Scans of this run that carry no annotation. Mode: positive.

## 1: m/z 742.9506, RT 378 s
m/z,norm. int.
102.0336,0.405
113.0214,0.046
117.0520,0.066
124.0393,0.416
131.0256,0.065
133.0418,1.000
134.0440,0.067
146.0447,0.318
155.0469,0.216
168.0503,0.077
175.0374,0.066
177.0529,0.528
178.0559,0.046
199.0578,0.066
221.0637,0.104

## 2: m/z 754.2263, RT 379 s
m/z,norm. int.
102.0702,0.476
113.0619,0.048
117.0940,0.067
124.0840,0.437
131.0730,0.061
133.0898,1.000
134.0923,0.054
146.0974,0.311
155.1029,0.231
168.1110,0.089
175.0998,0.075
177.1167,0.521
178.1196,0.047
199.1301,0.060
221.1433,0.113

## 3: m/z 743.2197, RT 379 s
m/z,norm. int.
102.0701,0.461
117.0932,0.064
124.0836,0.390
131.0728,0.062
133.0892,1.000
134.0923,0.055
146.0971,0.302
155.1027,0.211
168.1104,0.082
175.0995,0.057
177.1164,0.498
199.1291,0.055
221.1430,0.097

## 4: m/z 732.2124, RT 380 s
m/z,norm. int.
102.0700,0.468
111.0756,0.049
113.0619,0.040
115.0768,0.040
117.0933,0.053
124.0834,0.457
131.0729,0.048
133.0889,1.000
134.0926,0.058
146.0970,0.296
155.1024,0.198
168.1100,0.093
175.1000,0.072
177.1160,0.520
178.1192,0.044
199.1296,0.065
221.1421,0.079

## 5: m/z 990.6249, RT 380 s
m/z,norm. int.
102.0695,0.303
113.0632,0.064
117.0932,0.077
124.0833,0.303
131.0728,0.089
133.0891,1.000
134.0925,0.063
146.0972,0.260
155.1022,0.194
159.1046,0.049
168.1101,0.139
175.0996,0.136
177.1164,0.640
178.1190,0.057
190.1239,0.049
199.1295,0.104
219.1277,0.062
221.1431,0.170
243.1560,0.058
265.1693,0.082

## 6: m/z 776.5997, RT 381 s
m/z,norm. int.
102.1175,0.450
113.1148,0.051
117.1480,0.066
124.1414,0.418
131.1338,0.064
133.1513,1.000
134.1544,0.061
146.1651,0.294
155.1745,0.235
168.1882,0.093
175.1812,0.073
177.1987,0.532
178.2025,0.045
199.2217,0.068
221.2462,0.117

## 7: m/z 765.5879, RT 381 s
m/z,norm. int.
102.1176,0.467
111.1272,0.046
113.1152,0.053
115.1316,0.048
117.1478,0.073
124.1412,0.436
131.1338,0.066
133.1510,1.000
134.1546,0.057
146.1651,0.308
155.1745,0.202
168.1877,0.103
175.1810,0.080
177.1983,0.504
178.2009,0.046
199.2221,0.067
221.2463,0.115

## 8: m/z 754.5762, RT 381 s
m/z,norm. int.
102.1173,0.525
111.1266,0.047
113.1150,0.043
117.1479,0.086
124.1412,0.455
131.1337,0.067
133.1507,1.000
134.1544,0.059
146.1645,0.341
155.1743,0.236
159.1781,0.041
168.1886,0.083
175.1808,0.076
177.1981,0.537
178.2020,0.047
199.2216,0.072
221.2456,0.124

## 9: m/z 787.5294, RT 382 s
m/z,norm. int.
102.1068,0.423
113.1030,0.043
117.1357,0.064
124.1283,0.397
131.1201,0.057
133.1371,1.000
134.1405,0.059
146.1496,0.303
155.1582,0.213
168.1709,0.081
175.1630,0.075
177.1803,0.501
199.2013,0.070
221.2227,0.100

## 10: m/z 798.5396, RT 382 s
m/z,norm. int.
102.1070,0.409
113.1030,0.050
117.1357,0.073
124.1283,0.427
131.1205,0.067
133.1374,1.000
134.1404,0.065
146.1496,0.313
155.1580,0.222
168.1712,0.113
175.1633,0.073
177.1801,0.554
178.1829,0.047
199.2012,0.087
221.2232,0.136

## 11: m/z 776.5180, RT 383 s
m/z,norm. int.
102.1066,0.496
113.1026,0.051
117.1354,0.079
124.1282,0.411
131.1201,0.081
133.1368,1.000
134.1405,0.070
146.1492,0.390
155.1583,0.218
159.1623,0.043
168.1706,0.123
175.1629,0.072
177.1796,0.537
178.1825,0.051
199.2007,0.070
221.2224,0.115

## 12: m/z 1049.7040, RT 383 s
m/z,norm. int.
102.1065,0.240
113.1033,0.056
117.1354,0.088
124.1280,0.309
131.1199,0.103
133.1369,1.000
134.1402,0.065
146.1494,0.294
155.1579,0.211
159.1619,0.068
161.1778,0.057
168.1698,0.103
175.1632,0.149
177.1797,0.693
178.1831,0.069
190.1928,0.073
199.2002,0.125
219.2056,0.059
221.2227,0.186
243.2452,0.058
265.2665,0.093
309.3086,0.043

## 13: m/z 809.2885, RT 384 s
m/z,norm. int.
102.0739,0.374
113.0667,0.043
117.0977,0.070
124.0882,0.395
131.0777,0.066
133.0942,1.000
134.0970,0.060
146.1023,0.285
155.1081,0.206
168.1167,0.085
175.1062,0.073
177.1228,0.516
178.1259,0.048
199.1368,0.076
221.1510,0.123

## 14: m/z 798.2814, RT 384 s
m/z,norm. int.
102.0735,0.424
113.0662,0.053
117.0981,0.071
124.0877,0.436
131.0777,0.076
133.0938,1.000
134.0966,0.059
146.1023,0.314
155.1081,0.234
168.1163,0.102
175.1062,0.083
177.1225,0.565
178.1254,0.044
190.1309,0.049
199.1364,0.073
221.1507,0.106

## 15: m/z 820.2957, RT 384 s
m/z,norm. int.
102.0737,0.409
113.0665,0.045
117.0979,0.073
124.0879,0.419
131.0779,0.073
133.0942,1.000
134.0970,0.060
146.1022,0.294
155.1081,0.223
168.1165,0.110
175.1063,0.081
177.1228,0.585
178.1255,0.048
190.1313,0.044
199.1372,0.070
221.1513,0.135
265.1797,0.041

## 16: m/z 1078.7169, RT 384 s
m/z,norm. int.
102.0734,0.223
113.0661,0.064
117.0979,0.098
124.0877,0.322
131.0778,0.106
133.0940,1.000
134.0971,0.058
146.1021,0.254
155.1077,0.162
159.1101,0.061
161.1255,0.055
168.1163,0.117
175.1060,0.136
177.1225,0.665
178.1252,0.055
190.1308,0.069
199.1364,0.111
219.1351,0.079
221.1509,0.194
243.1649,0.052
265.1797,0.085
309.2085,0.054

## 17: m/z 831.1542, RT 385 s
m/z,norm. int.
102.0556,0.392
113.0459,0.043
117.0768,0.069
124.0660,0.403
131.0542,0.076
133.0705,1.000
134.0730,0.061
146.0760,0.298
155.0805,0.221
159.0818,0.040
168.0870,0.107
175.0753,0.083
177.0911,0.577
178.0939,0.041
190.0967,0.044
199.1010,0.083
221.1113,0.115
265.1327,0.043

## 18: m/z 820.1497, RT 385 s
m/z,norm. int.
102.0554,0.405
113.0463,0.046
117.0770,0.059
124.0656,0.385
131.0539,0.073
133.0704,1.000
134.0727,0.053
146.0760,0.324
155.0800,0.234
159.0826,0.042
168.0865,0.121
175.0750,0.081
177.0910,0.562
178.0936,0.045
190.0968,0.049
199.1005,0.078
221.1120,0.139

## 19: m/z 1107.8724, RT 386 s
m/z,norm. int.
102.0552,0.204
113.0462,0.055
117.0768,0.088
124.0657,0.274
131.0539,0.086
133.0702,1.000
134.0732,0.070
146.0762,0.226
155.0801,0.146
159.0816,0.055
161.0967,0.045
168.0864,0.115
175.0752,0.120
177.0910,0.682
178.0934,0.050
190.0963,0.053
199.1013,0.098
212.1073,0.043
219.0956,0.071
221.1120,0.207
243.1220,0.044
265.1328,0.099
309.1528,0.048

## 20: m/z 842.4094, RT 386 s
m/z,norm. int.
102.0554,0.365
113.0461,0.048
117.0768,0.073
124.0660,0.398
131.0541,0.066
133.0704,1.000
134.0727,0.055
146.0760,0.311
155.0803,0.227
159.0815,0.043
168.0866,0.111
175.0749,0.097
177.0912,0.615
178.0937,0.048
199.1011,0.086
221.1115,0.118

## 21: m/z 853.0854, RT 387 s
m/z,norm. int.
102.0460,0.410
113.0355,0.051
117.0659,0.083
124.0543,0.397
131.0422,0.082
133.0580,1.000
134.0604,0.057
146.0624,0.311
155.0658,0.218
159.0673,0.044
168.0710,0.127
175.0587,0.093
177.0747,0.599
178.0771,0.041
190.0789,0.048
199.0825,0.089
221.0913,0.151

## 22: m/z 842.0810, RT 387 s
m/z,norm. int.
102.0457,0.416
113.0352,0.060
115.0509,0.043
117.0659,0.087
124.0543,0.413
131.0423,0.097
133.0578,1.000
134.0605,0.069
146.0622,0.322
155.0656,0.251
159.0673,0.043
168.0705,0.121
175.0588,0.083
177.0744,0.583
178.0768,0.046
190.0785,0.056
199.0823,0.093
221.0909,0.134

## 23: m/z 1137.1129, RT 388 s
m/z,norm. int.
102.0456,0.138
113.0353,0.058
117.0660,0.084
124.0536,0.212
131.0419,0.088
133.0576,1.000
134.0603,0.060
146.0621,0.216
155.0656,0.122
159.0670,0.055
161.0826,0.047
168.0700,0.102
175.0587,0.127
177.0744,0.625
178.0770,0.046
190.0789,0.055
199.0822,0.090
219.0759,0.051
221.0909,0.180
243.0994,0.049
265.1082,0.076
309.1254,0.045

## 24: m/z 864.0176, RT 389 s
m/z,norm. int.
102.0375,0.387
113.0262,0.056
117.0562,0.088
124.0438,0.392
131.0314,0.070
133.0466,1.000
134.0493,0.058
146.0502,0.334
155.0530,0.212
168.0565,0.130
175.0441,0.080
177.0597,0.578
178.0619,0.040
190.0638,0.045
199.0653,0.078
221.0725,0.117

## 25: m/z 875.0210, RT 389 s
m/z,norm. int.
102.0377,0.354
113.0260,0.051
117.0561,0.063
124.0438,0.421
131.0315,0.069
133.0469,1.000
134.0495,0.060
146.0506,0.307
155.0527,0.208
159.0541,0.051
168.0567,0.119
175.0441,0.092
177.0598,0.507
178.0627,0.042
190.0633,0.050
199.0662,0.081
221.0726,0.128
265.0858,0.040

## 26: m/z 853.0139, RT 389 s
m/z,norm. int.
102.0374,0.370
113.0258,0.051
115.0415,0.042
117.0563,0.080
124.0437,0.472
131.0312,0.074
133.0464,1.000
134.0493,0.056
146.0502,0.363
155.0528,0.200
159.0547,0.051
168.0570,0.138
175.0440,0.092
177.0594,0.589
190.0635,0.055
199.0664,0.081
221.0726,0.157
265.0850,0.047

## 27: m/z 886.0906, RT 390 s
m/z,norm. int.
102.0451,0.333
113.0347,0.054
117.0649,0.070
124.0530,0.397
131.0408,0.075
133.0565,1.000
134.0595,0.057
146.0612,0.312
155.0641,0.202
159.0660,0.045
168.0689,0.134
175.0571,0.099
177.0726,0.536
178.0755,0.045
190.0773,0.059
199.0806,0.082
221.0889,0.148
265.1053,0.047

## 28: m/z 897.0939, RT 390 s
m/z,norm. int.
102.0448,0.376
113.0341,0.069
117.0653,0.073
124.0530,0.404
131.0408,0.078
133.0566,1.000
134.0592,0.055
146.0613,0.342
155.0644,0.211
159.0650,0.053
168.0692,0.130
175.0573,0.095
177.0727,0.578
178.0758,0.056
190.0775,0.052
199.0810,0.089
221.0892,0.147
265.1049,0.049

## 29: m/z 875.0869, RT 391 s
m/z,norm. int.
102.0447,0.328
111.0473,0.043
113.0349,0.050
117.0649,0.078
124.0529,0.395
131.0405,0.075
133.0564,1.000
134.0599,0.066
146.0607,0.298
155.0639,0.204
168.0688,0.137
175.0563,0.079
177.0725,0.581
178.0745,0.045
190.0766,0.055
199.0811,0.117
221.0886,0.151
265.1045,0.040

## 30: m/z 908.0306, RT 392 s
m/z,norm. int.
102.0370,0.335
113.0259,0.062
117.0556,0.096
124.0435,0.367
131.0305,0.104
133.0463,1.000
134.0490,0.060
146.0502,0.324
155.0523,0.249
159.0535,0.053
168.0562,0.131
175.0435,0.090
177.0595,0.660
178.0621,0.063
190.0631,0.055
199.0649,0.107
221.0722,0.171
243.0783,0.043
265.0850,0.058

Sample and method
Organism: Homo sapiens
Acquired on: maXis
Preparation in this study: C18 reversed-phase LC-MS/MS, positive polarity, maXis instrument.
Sample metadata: material: stool; clinical group: inflammatory bowel disease; method: C18 LC-MS/MS, positive mode, maXis
Project: IBD Biobank Stool Samples - C18-LC-MS/MS Positive Polarity
